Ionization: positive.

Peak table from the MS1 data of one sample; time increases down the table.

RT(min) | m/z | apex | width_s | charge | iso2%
17.07 | 554.557 | 5.7e1 | 4 | - | -
17.07 | 536.517 | 5.2e1 | 4 | - | -
17.07 | 645.618 | 4.8e1 | 3 | - | -
17.07 | 673.651 | 3.3e1 | 7 | - | -
17.07 | 548.522 | 5.9e1 | 31 | - | -
17.07 | 614.563 | 5.8e1 | 8 | - | -
17.07 | 567.563 | 4.8e1 | 6 | - | -
17.07 | 670.627 | 4.7e1 | 9 | - | -
17.07 | 714.681 | 3.7e1 | 12 | - | -
17.07 | 669.612 | 3.6e1 | 4 | - | -
17.07 | 509.495 | 3.1e1 | 4 | - | -
17.07 | 570.482 | 3.1e1 | 5 | - | -
17.07 | 103.959 | 2.8e1 | 16 | - | -
17.07 | 393.307 | 2.2e1 | 6 | - | -
17.08 | 577.545 | 5.8e1 | 9 | - | -
17.08 | 617.585 | 5.4e1 | 7 | - | -
17.08 | 569.580 | 4.5e1 | 3 | - | -
17.08 | 551.537 | 4.5e1 | 6 | - | -
17.08 | 651.669 | 3.4e1 | 3 | - | -
17.08 | 665.691 | 3.2e1 | 6 | - | -
17.08 | 687.637 | 2.8e1 | 5 | - | -
17.08 | 556.465 | 2.3e1 | 3 | - | -
17.08 | 742.727 | 1.6e1 | 5 | - | -
17.08 | 136.025 | 1.6e1 | 5 | - | -
17.08 | 111.020 | 1.5e1 | 7 | - | -
17.09 | 688.659 | 6.0e1 | 9 | - | -
17.09 | 642.592 | 5.2e1 | 9 | - | -
17.09 | 522.502 | 5.0e1 | 11 | - | -
17.09 | 716.702 | 4.3e1 | 6 | - | -
17.09 | 401.297 | 4.2e1 | 4 | - | -
17.09 | 443.344 | 3.8e1 | 6 | - | -
17.09 | 539.532 | 3.6e1 | 10 | - | -
17.09 | 556.583 | 3.5e1 | 4 | - | -
17.09 | 506.482 | 3.0e1 | 4 | - | -
17.09 | 555.438 | 1.7e1 | 3 | - | -
17.09 | 229.145 | 1.2e1 | 5 | - | -
17.09 | 124.086 | 1.2e1 | 5 | - | -
17.10 | 588.555 | 6.4e1 | 6 | - | -
17.10 | 554.569 | 5.4e1 | 4 | - | -
17.10 | 510.501 | 4.9e1 | 6 | - | -
17.10 | 699.642 | 3.5e1 | 6 | - | -
17.10 | 445.320 | 3.5e1 | 9 | - | -
17.10 | 494.472 | 3.1e1 | 6 | - | -
17.10 | 726.692 | 2.9e1 | 4 | - | -
17.10 | 503.431 | 2.9e1 | 6 | - | -
17.10 | 415.301 | 2.8e1 | 4 | - | -
17.10 | 482.463 | 2.8e1 | 6 | - | -
17.10 | 734.732 | 2.5e1 | 5 | - | -
17.10 | 505.440 | 2.4e1 | 4 | - | -
17.10 | 327.258 | 1.4e1 | 4 | - | -
17.11 | 688.671 | 5.6e1 | 5 | - | -
17.11 | 524.517 | 5.5e1 | 14 | - | -
17.11 | 706.708 | 5.0e1 | 3 | - | -
17.11 | 700.668 | 4.3e1 | 9 | - | -
17.11 | 740.701 | 2.9e1 | 4 | - | -
17.11 | 772.738 | 1.9e1 | 5 | - | -
17.12 | 628.576 | 6.0e1 | 10 | - | -
17.12 | 656.601 | 5.4e1 | 6 | - | -
17.12 | 615.568 | 4.7e1 | 4 | - | -
17.12 | 643.589 | 4.3e1 | 11 | - | -
17.12 | 598.616 | 4.3e1 | 4 | - | -
17.12 | 547.495 | 3.9e1 | 14 | - | -
17.12 | 508.487 | 3.9e1 | 6 | - | -
17.12 | 495.465 | 1.7e1 | 8 | - | -
17.12 | 581.584 | 5.9e1 | 3 | - | -
17.12 | 391.291 | 3.8e1 | 10 | - | -
17.12 | 512.528 | 3.5e1 | 6 | - | -
17.12 | 410.362 | 1.4e1 | 5 | - | -
17.13 | 551.530 | 5.5e1 | 3 | - | -
17.13 | 659.637 | 4.4e1 | 6 | - | -
17.13 | 572.502 | 3.9e1 | 3 | - | -
17.13 | 535.502 | 3.4e1 | 4 | - | -
17.13 | 511.506 | 2.5e1 | 4 | - | -
17.13 | 366.328 | 1.8e1 | 5 | - | -
17.13 | 725.697 | 1.6e1 | 4 | - | -
17.13 | 304.983 | 1.5e1 | 8 | - | -
17.14 | 672.643 | 5.6e1 | 7 | - | -
17.14 | 649.631 | 5.5e1 | 5 | - | -
17.14 | 563.530 | 5.5e1 | 10 | - | -
17.14 | 553.553 | 4.9e1 | 11 | - | -
17.14 | 146.981 | 3.6e1 | 8 | - | -
17.14 | 571.488 | 3.3e1 | 5 | - | -
17.14 | 584.613 | 3.3e1 | 4 | - | -
17.14 | 705.521 | 2.7e1 | 6 | - | -
17.14 | 509.487 | 2.5e1 | 4 | - | -
17.14 | 761.591 | 2.2e1 | 3 | - | -
17.14 | 527.437 | 2.0e1 | 8 | - | -
17.14 | 170.102 | 1.7e1 | 6 | - | -
17.15 | 589.549 | 5.4e1 | 10 | - | -
17.15 | 629.573 | 4.9e1 | 12 | - | -
17.15 | 663.658 | 4.1e1 | 3 | - | -
17.15 | 512.517 | 3.9e1 | 6 | - | -
17.15 | 517.454 | 2.2e1 | 11 | - | -
17.16 | 540.547 | 5.9e1 | 7 | - | -
17.16 | 574.528 | 5.1e1 | 7 | - | -
17.16 | 534.508 | 4.8e1 | 7 | - | -
17.16 | 684.643 | 4.3e1 | 3 | - | -
17.16 | 102.133 | 3.6e1 | 4 | - | -
17.16 | 478.445 | 1.6e1 | 8 | - | -
17.17 | 681.485 | 5.0e1 | 5 | - | -
17.17 | 583.600 | 4.6e1 | 6 | - | -
17.17 | 712.663 | 4.4e1 | 5 | - | -
17.17 | 459.353 | 1.8e1 | 5 | - | -
17.18 | 748.549 | 6.0e1 | 7 | - | -
17.18 | 560.517 | 5.0e1 | 19 | - | -
17.18 | 682.652 | 4.9e1 | 12 | - | -
17.18 | 567.571 | 4.6e1 | 4 | - | -
17.18 | 587.522 | 3.9e1 | 15 | - | -
17.18 | 721.526 | 2.8e1 | 4 | - | -
17.18 | 124.089 | 1.3e1 | 4 | - | -
17.18 | 467.446 | 1.3e1 | 4 | - | -
17.18 | 631.594 | 5.1e1 | 9 | - | -
17.18 | 419.318 | 5.1e1 | 4 | - | -
17.18 | 371.285 | 2.8e1 | 7 | - | -
17.18 | 767.546 | 2.2e1 | 3 | - | -
17.18 | 649.466 | 1.5e1 | 5 | - | -
17.19 | 633.608 | 6.6e1 | 10 | - | -
17.19 | 701.412 | 4.8e1 | 6 | - | -
17.19 | 718.700 | 4.6e1 | 6 | - | -
17.19 | 720.706 | 3.9e1 | 6 | - | -
17.19 | 512.423 | 2.0e1 | 4 | - | -
17.19 | 380.347 | 1.9e1 | 4 | - | -
17.20 | 688.673 | 6.2e1 | 4 | - | -
17.20 | 597.623 | 4.1e1 | 12 | - | -
17.20 | 570.477 | 3.8e1 | 7 | - | -
17.20 | 525.517 | 3.5e1 | 4 | - | -
17.20 | 313.241 | 3.2e1 | 4 | - | -
17.20 | 507.469 | 2.9e1 | 11 | - | -
17.20 | 734.518 | 2.8e1 | 3 | - | -
17.20 | 772.750 | 2.2e1 | 5 | - | -
17.20 | 723.550 | 1.9e1 | 9 | - | -
17.20 | 732.507 | 1.7e1 | 3 | - | -
17.20 | 484.501 | 1.7e1 | 5 | - | -
17.21 | 551.532 | 6.0e1 | 16 | - | -
17.21 | 577.556 | 5.7e1 | 4 | - | -
17.21 | 561.514 | 4.9e1 | 4 | - | -
17.21 | 357.267 | 4.9e1 | 23 | 1 | -
17.21 | 589.540 | 4.7e1 | 4 | - | -
17.21 | 670.634 | 4.5e1 | 4 | - | -
17.21 | 774.572 | 2.2e1 | 5 | - | -
17.21 | 698.232 | 1.9e1 | 2 | - | -
17.21 | 477.422 | 1.4e1 | 6 | - | -
17.22 | 540.559 | 5.2e1 | 8 | - | -
17.22 | 704.703 | 5.0e1 | 5 | - | -
17.22 | 421.341 | 3.9e1 | 4 | - | -
17.22 | 508.480 | 3.7e1 | 6 | - | -
17.22 | 445.327 | 3.3e1 | 5 | - | -
17.22 | 494.467 | 2.8e1 | 4 | - | -
17.22 | 102.094 | 2.7e1 | 22 | - | -
17.22 | 754.715 | 2.0e1 | 3 | - | -
17.23 | 619.598 | 6.2e1 | 8 | - | -
17.23 | 523.495 | 4.1e1 | 5 | - | -
17.23 | 487.375 | 3.8e1 | 4 | - | -
17.23 | 546.509 | 3.6e1 | 6 | - | -
17.23 | 158.967 | 1.5e1 | 4 | - | -
17.23 | 616.586 | 6.6e1 | 7 | - | -
17.23 | 534.500 | 5.2e1 | 17 | - | -
17.23 | 732.718 | 3.9e1 | 5 | - | -
17.23 | 675.647 | 3.8e1 | 5 | - | -
17.23 | 559.500 | 3.7e1 | 6 | - | -
17.23 | 613.552 | 3.3e1 | 3 | - | -
17.23 | 481.447 | 1.6e1 | 3 | - | -
17.24 | 399.321 | 5.7e1 | 5 | - | -
17.24 | 628.576 | 5.1e1 | 4 | - | -
17.24 | 443.342 | 4.9e1 | 4 | - | -
17.24 | 129.990 | 2.5e1 | 22 | - | -
17.24 | 556.480 | 2.3e1 | 7 | - | -
17.24 | 378.340 | 1.6e1 | 7 | - | -
17.25 | 702.675 | 5.4e1 | 4 | - | -
17.25 | 537.523 | 4.3e1 | 10 | - | -
17.25 | 570.489 | 4.0e1 | 5 | - | -
17.25 | 599.632 | 1.8e1 | 3 | - | -
17.25 | 136.025 | 1.7e1 | 5 | - | -
17.25 | 755.640 | 1.3e1 | 4 | - | -
17.26 | 617.572 | 5.3e1 | 7 | - | -
17.26 | 642.590 | 4.7e1 | 5 | - | -
17.26 | 525.527 | 4.1e1 | 4 | - | -
17.26 | 558.505 | 3.6e1 | 17 | - | -
17.26 | 684.223 | 2.9e1 | 6 | - | -
17.26 | 729.707 | 2.1e1 | 5 | - | -
17.26 | 513.423 | 1.9e1 | 5 | - | -
17.27 | 647.624 | 6.1e1 | 9 | - | -
17.27 | 686.643 | 5.8e1 | 7 | - | -
17.27 | 615.559 | 5.4e1 | 18 | - | -
17.27 | 716.690 | 4.5e1 | 4 | - | -
17.27 | 103.956 | 2.3e1 | 7 | - | -
17.27 | 484.382 | 2.1e1 | 7 | - | -
17.27 | 686.210 | 1.7e1 | 5 | - | -
17.28 | 419.324 | 5.1e1 | 8 | - | -
17.28 | 573.512 | 5.0e1 | 10 | - | -
17.28 | 401.295 | 4.7e1 | 8 | - | -
17.28 | 708.703 | 4.4e1 | 3 | - | -
17.28 | 506.469 | 3.6e1 | 16 | - | -
17.28 | 529.442 | 2.7e1 | 6 | - | -
17.28 | 728.723 | 2.5e1 | 4 | - | -
17.28 | 514.538 | 2.1e1 | 3 | - | -
17.28 | 685.199 | 1.9e1 | 6 | - | -
17.28 | 738.678 | 1.8e1 | 4 | - | -
17.29 | 680.689 | 6.5e1 | 7 | - | -
17.29 | 339.345 | 5.0e1 | 3 | - | -
